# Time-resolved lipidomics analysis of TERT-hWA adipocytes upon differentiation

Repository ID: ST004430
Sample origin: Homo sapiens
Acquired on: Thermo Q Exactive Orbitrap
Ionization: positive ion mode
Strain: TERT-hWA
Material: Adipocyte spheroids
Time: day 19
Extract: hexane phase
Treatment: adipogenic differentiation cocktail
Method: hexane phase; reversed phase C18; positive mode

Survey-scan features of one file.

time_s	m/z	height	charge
52	318.2278	2.0e5	-
52	356.1920	1.8e5	-
52	310.1864	1.8e5	-
52	288.2173	1.7e5	-
52	260.1861	1.6e5	-
52	326.2538	1.6e5	-
52	280.2123	1.5e5	-
52	295.2119	1.4e5	-
52	399.2512	1.4e5	-
52	269.1373	1.2e5	-
52	320.2434	1.1e5	-
52	262.1654	1.0e5	-
52	276.2173	1.0e5	-
52	272.1859	1.0e5	-
52	260.1496	9.8e4	-
52	278.1966	9.8e4	-
52	282.2279	9.1e4	-
52	304.2122	9.0e4	-
52	322.2230	8.5e4	-
52	288.1807	6.8e4	-
52	253.1436	6.7e4	-
52	276.1810	6.6e4	-
52	324.2381	6.5e4	-
52	280.1756	6.1e4	-
52	294.1916	6.0e4	-
52	274.1651	5.9e4	-
52	258.2068	5.3e4	-
52	282.2075	5.0e4	-
52	336.2384	3.9e4	-
54	278.1603	2.3e5	-
54	330.1915	2.1e5	-
54	302.1598	1.7e5	-
54	299.1106	1.5e5	-
54	310.2227	1.5e5	-
54	272.2224	1.4e5	-
54	293.1965	1.1e5	-
54	368.2647	1.1e5	-
54	290.1966	9.4e4	-
54	316.2487	9.3e4	-
54	294.1551	9.3e4	-
54	274.2016	9.0e4	-
54	346.1848	9.0e4	-
54	350.2541	8.5e4	-
54	337.1988	8.4e4	-
54	338.2537	6.7e4	-
54	354.2489	6.1e4	-
54	327.1781	6.0e4	-
54	324.2022	5.4e4	-
54	306.1916	4.8e4	-
54	267.9179	4.3e4	-
54	316.1754	3.6e4	-
57	308.1708	3.0e5	-
57	400.3064	2.6e5	-
57	302.1967	1.0e5	-
57	360.2749	8.3e4	-
57	294.2280	8.3e4	-
57	292.1759	6.1e4	-
57	320.2072	5.7e4	-
57	372.2749	5.7e4	-
57	348.2023	3.0e4	-
60	331.0026	1.9e5	-
60	300.2538	1.4e5	-
60	558.4223	1.4e5	-
60	304.1764	1.4e5	-
60	299.1832	1.3e5	-
60	346.2592	1.3e5	-
60	376.0604	1.3e5	-
60	332.2435	1.1e5	-
60	256.1905	9.6e4	-
60	358.2955	7.6e4	-
60	374.2906	7.0e4	-
60	284.2224	6.8e4	-
60	344.2435	6.8e4	-
60	386.2542	6.5e4	-
60	253.1800	6.3e4	-
60	334.2591	6.2e4	-
60	346.2229	6.1e4	-
60	376.2337	5.9e4	-
60	350.2179	5.9e4	-
60	332.2069	5.8e4	-
60	344.2799	5.4e4	-
60	338.2327	5.3e4	-
60	298.2380	5.0e4	-
60	342.1916	4.9e4	-
60	270.2066	4.7e4	-
60	286.1650	4.1e4	-
60	342.2644	3.7e4	-
60	362.2173	3.1e4	-
60	313.1634	2.9e4	-
60	263.2010	2.2e4	-
62	266.2330	2.0e5	-
62	302.2330	1.2e5	-
62	271.1893	1.1e5	-
62	330.2642	1.1e5	-
62	290.2846	8.7e4	-
62	311.1851	7.2e4	-
62	288.2537	5.3e4	-
62	360.2384	4.3e4	-
62	250.2096	3.7e4	-
62	629.3706	3.5e4	-
62	313.2372	3.4e4	-
62	355.2124	2.9e4	-
62	285.3349	2.6e4	-
62	364.7245	2.2e4	-
65	318.1916	1.5e5	-
65	250.8042	7.5e4	-
65	310.7598	4.8e4	-
65	266.7767	3.5e4	-
65	301.1646	3.3e4	-
65	368.7186	3.3e4	-
65	402.7643	3.2e4	-
65	426.7807	3.0e4	-
65	400.7673	3.0e4	-
65	339.1802	2.5e4	-
65	332.7797	2.2e4	-
65	293.8279	2.2e4	-
68	308.7629	7.7e4	-
68	324.7354	6.4e4	-
68	382.6942	5.0e4	-
68	284.8498	4.5e4	-
68	326.7324	4.3e4	-
68	366.7216	4.3e4	-
68	424.6805	4.2e4	-
68	426.6777	3.8e4	-
68	322.7384	3.8e4	-
68	289.8338	3.7e4	-
68	384.6914	3.6e4	-
68	368.8223	3.5e4	-
68	440.6533	2.8e4	-
68	380.6973	2.4e4	-
68	342.8083	2.3e4	-
68	307.8032	2.2e4	-
68	386.6887	2.0e4	-
68	303.2319	1.6e4	-
68	514.6705	1.5e4	-
68	540.5981	1.4e4	-
71	376.2700	1.0e5	-
71	281.1750	7.5e4	-
71	256.8211	4.7e4	-
71	306.7658	4.7e4	-
71	291.8308	4.6e4	-
71	252.8012	3.7e4	-
71	353.1945	3.4e4	-
71	264.7798	2.8e4	-
71	456.7115	2.3e4	-
71	442.6506	2.3e4	-
71	484.6365	2.3e4	-
71	450.6945	2.2e4	-
71	428.6748	1.9e4	-
71	428.7772	1.9e4	-
71	524.6258	1.4e4	-
71	654.3331	1.4e4	-
71	468.6640	1.3e4	-
73	342.2280	2.1e5	-
73	328.1336	1.7e5	-
73	351.2493	1.7e5	-
73	370.2594	1.4e5	-
73	314.2330	1.1e5	-
73	269.1751	1.1e5	-
73	400.2700	8.5e4	1
73	314.7798	4.2e4	-
73	279.1958	3.0e4	-
73	732.5479	2.8e4	-
73	286.8469	1.7e4	-
73	389.7977	1.7e4	-
76	315.1363	5.9e4	-
76	338.7967	4.3e4	-
76	254.8240	4.1e4	-
76	258.8183	2.4e4	-
76	307.2481	2.4e4	-
76	271.1699	1.7e4	-
76	374.7359	1.7e4	-
79	300.2174	2.2e5	1
79	328.2487	1.3e5	-
79	283.1908	1.2e5	-
79	402.2858	6.2e4	-
79	340.7937	4.4e4	-
79	312.7827	2.7e4	-
79	408.7083	2.3e4	-
79	348.7525	2.2e4	-
79	342.1705	2.1e4	-
79	296.1860	2.1e4	-
79	384.2959	1.7e4	-
79	379.2522	1.5e4	-
79	346.2957	1.5e4	-
79	392.2655	1.4e4	-
81	323.2222	2.8e5	-
81	356.2436	2.6e5	1
81	368.2801	2.2e5	-
81	316.2124	1.2e5	-
81	299.1759	6.8e4	-
81	368.2438	5.6e4	-
81	364.3060	3.9e4	-
81	290.7937	3.5e4	-
81	790.5892	3.1e4	-
81	306.2644	2.6e4	-
81	374.7663	1.7e4	-
81	402.2499	1.4e4	-
84	370.2020	1.5e5	-
84	325.1438	1.2e5	-
84	334.2229	1.1e5	-
84	280.8381	7.7e4	-
84	362.2542	4.6e4	-
84	390.2494	2.4e4	-
84	466.6672	2.3e4	-
84	318.7915	1.8e4	-
84	331.8390	1.8e4	-
84	274.8211	1.8e4	-
84	422.7698	1.5e4	-
87	266.2120	6.3e4	-
87	398.7525	3.0e4	-
87	350.7497	2.5e4	-
87	372.7387	2.2e4	-
87	396.7557	2.0e4	-
87	364.2339	2.0e4	-
87	316.7947	1.9e4	-
87	258.8359	1.7e4	-
87	400.9119	1.5e4	-
87	402.3223	1.4e4	-
87	263.1647	1.3e4	-
89	384.2751	2.9e5	1
89	350.2694	1.5e5	-
89	308.2225	1.1e5	-
89	388.2125	6.2e4	-
89	282.8351	5.4e4	-
89	386.2910	4.9e4	-
89	302.1540	3.4e4	-
89	293.2111	3.4e4	-
89	499.3149	1.7e4	-
89	260.8330	1.5e4	-
89	338.2178	1.5e4	-
92	339.2170	2.8e5	-
92	354.2280	1.5e5	-
92	337.2012	1.5e5	-
92	390.2046	1.2e5	-
92	325.2015	1.1e5	-
92	366.2645	5.3e4	-
92	268.8647	3.4e4	-
92	326.8232	2.9e4	-
92	251.8795	1.3e4	-
95	273.8615	4.4e4	-
95	340.2851	3.9e4	-
95	270.8617	2.4e4	-
95	292.7910	2.2e4	-
95	378.3219	2.0e4	-
95	307.1905	1.9e4	-
95	281.2110	1.8e4	-
95	352.8373	1.8e4	-
95	469.2965	1.2e4	-
98	335.1257	2.3e5	1
98	430.3172	3.6e4	-
98	573.4091	2.6e4	-
98	428.3016	2.2e4	-
100	529.3832	8.6e4	2
100	551.3964	4.9e4	2
100	338.2540	2.3e4	-
100	285.2061	2.3e4	-
100	421.3178	1.5e4	-
103	507.3700	1.3e5	2
103	251.7337	2.0e4	-
103	513.3234	1.3e4	-
106	485.3568	2.2e5	2
106	269.2113	8.0e4	-
106	952.6798	3.3e4	-
106	328.8202	2.6e4	-
106	426.3070	2.1e4	-
108	463.3435	2.8e5	2
108	312.2303	1.9e5	-
108	492.3175	1.2e5	-
108	330.2195	1.2e5	-
108	864.6265	1.1e5	1
108	908.6526	6.3e4	-
108	464.2863	6.2e4	-
108	746.5270	3.8e4	-
108	352.2488	3.0e4	-
108	491.3749	2.7e4	-
108	790.5531	2.4e4	-
108	348.1404	2.0e4	-
108	418.3536	1.6e4	-
111	820.6003	2.2e5	1
111	304.2633	7.1e4	-
111	702.5008	5.8e4	1
111	317.1153	4.3e4	-
111	354.2647	3.7e4	-
111	326.2331	3.5e4	-
111	265.1440	3.2e4	-
111	311.2217	2.0e4	-
111	287.2007	1.6e4	-
111	292.2121	1.5e4	-
111	275.8585	1.4e4	-
111	372.3108	1.3e4	-
114	259.1908	2.4e5	-
114	444.3094	2.2e5	-
114	273.1852	9.0e4	-
114	658.4747	8.5e4	1
114	397.3042	7.1e4	2
114	336.1958	6.0e4	-
114	318.2430	4.3e4	-
114	262.9982	1.6e4	-
114	464.7953	1.2e4	-
116	386.2907	1.3e5	1
116	614.4484	1.1e5	1
116	532.3854	2.2e4	-
116	354.8220	2.1e4	-
116	394.8106	1.9e4	-
116	402.3584	1.6e4	-
116	410.7967	1.5e4	-
116	322.8116	1.3e4	-
119	570.4223	1.6e5	1
119	488.3590	3.7e4	-
119	444.3323	3.7e4	-
119	810.5586	3.0e4	-
119	277.2164	2.4e4	-
119	396.3328	2.2e4	-
119	275.2373	1.9e4	-
119	396.8077	1.8e4	-
119	299.3504	1.5e4	-
122	526.3960	2.2e5	1
122	766.5319	3.9e4	1
122	400.3069	3.8e4	-
124	722.5058	8.5e4	1
124	280.8906	3.6e4	-
124	293.1749	3.4e4	-
124	322.2954	2.9e4	-
124	384.3110	2.5e4	-
124	305.2683	1.9e4	-
124	421.3176	1.7e4	-
124	510.4006	1.6e4	-
124	424.8237	1.4e4	-
127	482.3696	2.9e5	1
127	678.4793	1.5e5	1
127	291.1955	6.0e4	-
127	284.2222	5.7e4	-
127	318.1663	3.3e4	-
127	350.8928	1.6e4	-
127	366.8652	1.5e4	-
127	256.0873	1.4e4	-
127	339.9044	1.4e4	-
130	438.3431	2.9e5	1
130	634.4531	2.8e5	1
130	434.1703	1.6e5	1
130	389.1122	8.7e4	1
130	374.2903	8.0e4	-
130	466.3745	5.7e4	-
130	411.0943	3.3e4	-
130	297.0828	3.1e4	-
130	293.2883	2.1e4	-
130	310.2015	2.0e4	-
130	309.2834	1.9e4	-
130	585.4770	1.9e4	-
130	274.2743	1.7e4	-
132	394.3167	2.4e5	1
132	368.2798	1.7e5	-
132	340.2485	1.4e5	-
132	422.3480	1.4e5	1
132	267.1596	4.8e4	-
132	336.8519	4.4e4	-
132	406.1389	3.5e4	-
132	284.8378	3.1e4	-
132	388.2690	3.0e4	-
132	352.8245	2.8e4	-
132	290.1349	2.7e4	-
132	542.4266	2.2e4	-
132	434.8530	2.2e4	-
132	420.8250	1.8e4	-
132	537.1667	1.8e4	-
135	278.8936	1.1e5	-
135	516.3541	2.8e4	-
135	294.2280	2.6e4	-
135	286.8342	2.6e4	-
135	323.0558	2.2e4	-
135	368.2650	1.5e4	-
135	261.1097	1.5e4	-
138	378.3216	1.6e5	1
138	425.2149	1.5e5	-
138	350.2904	7.1e4	-
138	672.4896	4.7e4	-
138	325.2366	4.6e4	-
138	279.1954	4.4e4	-
138	294.8785	3.3e4	-
138	314.3056	2.6e4	-
138	378.8389	2.4e4	-
138	256.1910	1.8e4	-
138	382.8373	1.7e4	-
138	272.1495	1.5e4	-
138	350.2177	1.5e4	-
140	498.4006	3.1e4	-
140	306.2643	3.0e4	-
140	355.2457	2.8e4	-
140	454.3745	2.6e4	-
140	253.2161	1.8e4	-
140	360.2086	1.8e4	-
140	285.9642	1.7e4	-
140	304.1757	1.6e4	-
143	530.4056	1.4e5	1
143	628.4635	8.0e4	-
143	429.3189	7.6e4	-
143	362.8662	5.4e4	-
143	407.3370	4.8e4	-
143	342.3006	4.8e4	-
